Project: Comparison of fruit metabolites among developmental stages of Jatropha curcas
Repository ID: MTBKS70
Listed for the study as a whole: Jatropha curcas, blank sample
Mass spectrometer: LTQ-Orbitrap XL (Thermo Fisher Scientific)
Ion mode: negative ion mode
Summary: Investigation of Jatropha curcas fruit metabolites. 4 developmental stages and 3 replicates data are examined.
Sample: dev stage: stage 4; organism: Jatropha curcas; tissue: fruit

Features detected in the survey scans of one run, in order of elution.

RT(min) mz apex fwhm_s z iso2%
7.33 230.991 2.5e5 47 - -
7.33 364.070 7.8e4 8 - -
7.35 1007.270 1.0e5 23 - -
7.38 218.067 1.4e5 13 - -
7.41 101.024 5.0e5 35 - -
7.41 360.033 2.3e5 15 1 -
7.41 505.987 1.3e5 76 - -
7.41 556.069 1.0e5 25 - -
7.44 384.093 3.2e5 27 - -
7.44 344.986 2.6e5 17 1 -
7.44 307.030 1.8e5 15 - -
7.44 268.937 1.0e5 39 - -
7.47 103.004 4.9e5 18 - -
7.47 165.040 1.5e5 32 - -
7.47 237.025 9.9e4 14 - -
7.47 279.035 8.5e4 15 - -
7.47 323.080 8.4e4 13 - -
7.47 316.991 8.1e4 15 - -
7.47 352.087 7.4e4 10 - -
7.49 426.021 2.3e5 54 - -
7.49 519.117 1.7e5 27 - -
7.49 159.030 7.5e4 20 - -
7.55 260.965 3.2e5 25 - -
7.55 158.046 1.5e5 15 - -
7.58 476.968 5.1e5 52 - -
7.58 246.967 1.1e5 57 - -
7.58 423.025 9.3e4 50 - -
7.58 647.106 8.6e4 45 - -
7.58 432.941 7.6e4 24 - -
7.66 290.993 2.2e5 54 - -
7.69 610.988 8.4e4 47 - -
7.75 305.994 3.5e5 52 - -
7.75 648.944 9.0e4 40 - -
7.78 289.017 4.9e5 54 1 -
7.80 133.018 3.1e5 17 1 -
7.80 460.994 1.2e5 49 - -
7.80 477.971 7.2e4 50 - -
7.83 478.966 7.7e4 30 - -
7.86 747.408 6.4e5 57 1 -
7.86 439.003 1.5e5 46 - -
7.86 230.981 1.5e5 57 - -
7.86 500.133 1.4e5 36 - -
7.86 454.975 1.4e5 37 - -
7.86 275.021 1.3e5 27 - -
7.89 133.010 2.0e5 14 - -
7.92 133.017 2.8e5 15 - -
7.94 777.192 9.7e4 29 1 -
7.94 133.024 8.1e4 22 - -
7.97 362.996 2.3e5 24 - -
7.97 607.171 1.5e5 27 1 -
8.09 337.040 2.9e5 29 - -
8.09 482.122 9.8e4 24 - -
8.14 216.975 2.2e5 24 - -
8.14 473.150 1.7e5 26 1 -
8.17 374.996 3.8e5 23 - -
8.17 520.078 1.9e5 28 1 -
8.17 1033.345 1.2e5 23 - -
8.23 1179.430 1.6e5 42 - -
8.23 545.134 9.0e4 31 - -
8.26 103.004 1.3e5 17 - -
8.29 187.036 1.3e5 14 - -
8.29 742.066 1.0e5 28 - -
8.29 268.961 7.4e4 33 - -
8.32 219.051 3.6e5 28 1 -
8.32 643.170 2.1e5 35 - -
8.32 286.980 8.7e4 19 - -
8.32 1135.654 8.0e4 23 - -
8.32 445.001 7.7e4 26 - -
8.35 407.045 2.8e5 16 - -
8.35 188.056 9.7e4 23 - -
8.35 302.923 9.1e4 26 - -
8.35 833.356 8.2e4 35 - -
8.35 919.313 8.0e4 40 - -
8.35 817.414 8.0e4 23 - -
8.38 875.323 6.2e5 40 1 -
8.38 128.959 4.5e5 32 - -
8.38 659.392 4.5e5 40 - -
8.38 219.965 3.9e5 52 - -
8.38 528.164 2.7e5 35 1 -
8.38 304.112 1.6e5 32 1 -
8.38 401.021 1.4e5 30 - -
8.38 1449.790 1.1e5 37 - -
8.38 249.061 8.6e4 25 - -
8.38 265.970 7.7e4 30 - -
8.41 1145.683 4.1e5 43 - -
8.41 570.067 3.7e5 35 - -
8.41 173.045 3.5e5 30 - -
8.41 1178.426 2.5e5 43 - -
8.41 384.078 2.3e5 33 - -
8.41 438.096 1.9e5 30 1 -
8.41 215.032 1.1e5 33 - -
8.41 1319.646 1.1e5 37 1 80
8.41 522.153 1.0e5 25 - -
8.43 697.210 5.8e5 37 1 11
8.43 221.962 2.5e5 48 - -
8.43 399.024 1.7e5 28 - -
8.43 432.062 1.6e5 33 1 -
8.43 865.295 1.3e5 33 - -
8.43 962.495 1.2e5 28 1 -
8.43 319.077 9.7e4 23 - -
8.46 145.014 3.8e5 28 - -
8.46 387.113 3.1e5 40 - -
8.49 568.070 5.5e5 32 1 -
8.49 266.964 4.0e5 47 - -
8.49 440.927 3.1e5 30 - -
8.49 1146.686 2.9e5 38 1 -
8.49 290.087 2.2e5 19 - -
8.49 164.950 1.2e5 48 - -
8.49 322.122 1.2e5 33 - -
8.49 1448.786 1.2e5 33 - -
8.49 571.070 9.6e4 32 - -
8.49 386.075 8.8e4 28 - -
8.49 1322.648 7.3e4 26 - -
8.52 438.930 2.7e5 33 1 -
8.52 199.069 7.8e4 111 - -
8.55 660.396 1.7e5 40 - -
8.55 421.134 1.6e5 28 - -
8.58 442.924 1.6e5 33 - -
8.58 482.159 1.4e5 14 1 -
8.58 171.041 1.3e5 25 - -
8.58 318.970 1.0e5 14 - -
8.58 1049.287 1.0e5 35 - -
8.58 572.063 7.7e4 35 - -
8.61 274.980 2.1e5 14 - -
8.61 362.996 1.7e5 14 - -
8.61 433.001 9.5e4 14 - -
8.61 353.019 8.5e4 12 - -
8.61 161.960 7.9e4 52 - -
8.64 578.083 1.5e5 12 - -
8.64 395.046 9.4e4 21 - -
8.67 458.957 9.2e4 14 - -
8.67 899.249 7.8e4 24 1 -
8.72 533.134 2.1e5 42 - -
8.75 407.004 3.4e5 42 1 -
8.75 635.009 1.1e5 35 - -
8.75 436.965 7.6e4 13 - -
8.75 1251.327 7.2e4 37 - -
8.81 1022.348 5.2e5 40 - -
8.81 650.983 2.3e5 39 - -
8.81 191.006 9.1e4 22 - -
8.84 599.030 3.0e5 27 1 -
8.84 628.991 2.1e5 27 - -
8.84 191.010 1.7e5 23 - -
8.86 112.012 3.5e5 25 - -
8.86 627.983 2.9e5 27 - -
8.86 190.999 8.3e4 12 - -
8.89 997.440 2.0e5 27 - -
8.89 103.040 8.2e4 20 - -
8.89 190.997 7.2e4 22 - -
8.92 191.016 6.5e5 23 - -
8.92 191.028 2.3e5 20 - -
8.92 191.009 2.1e5 20 - -
8.92 615.024 1.2e5 28 - -
8.95 383.054 1.3e5 13 - -
8.97 191.023 6.0e5 23 - -
8.97 191.015 4.7e5 22 - -
8.97 191.026 3.2e5 23 - -
8.97 191.012 3.0e5 22 - -
8.97 435.957 1.9e5 37 - -
8.97 423.000 1.9e5 37 - -
8.97 191.006 1.1e5 13 - -
9.00 405.027 6.6e5 39 - -
9.00 805.414 4.8e5 47 - -
9.00 288.986 3.0e5 35 - -
9.00 1023.350 2.3e5 35 1 -
9.00 191.029 1.7e5 22 - -
9.00 154.998 1.3e5 30 - -
9.00 191.008 1.0e5 30 - -
9.00 234.983 8.4e4 51 - -
9.00 130.998 7.8e4 22 - -
9.00 191.035 7.4e4 25 - -
9.03 191.014 3.3e5 32 - -
9.03 191.025 3.0e5 27 1 -
9.03 191.010 2.2e5 15 - -
9.03 191.012 2.1e5 17 - -
9.03 191.031 1.3e5 23 - -
9.03 194.027 8.5e4 20 - -
9.06 422.005 3.6e5 40 - -
9.06 597.054 3.3e5 30 - -
9.06 191.037 8.8e4 25 - -
9.06 191.036 8.1e4 13 - -
9.06 191.001 7.6e4 15 - -
9.11 406.031 1.2e5 32 - -
9.11 998.443 9.1e4 30 - -
9.14 806.417 2.0e5 49 1 -
9.17 235.045 8.3e4 17 - -
9.25 458.957 8.3e4 14 - -
9.31 274.980 2.4e5 27 - -
9.34 660.396 1.8e5 26 - -
9.34 160.061 1.8e5 26 - -
9.34 188.056 1.7e5 12 - -
9.34 259.006 7.7e4 33 - -
9.37 578.083 1.6e5 21 1 -
9.40 876.327 2.6e5 24 - -
9.40 304.112 1.5e5 21 - -
9.40 571.070 8.7e4 24 - -
9.40 318.970 7.3e4 19 - -
9.42 222.956 5.4e5 34 - -
9.42 266.964 4.9e5 36 - -
9.42 384.078 2.0e5 19 1 -
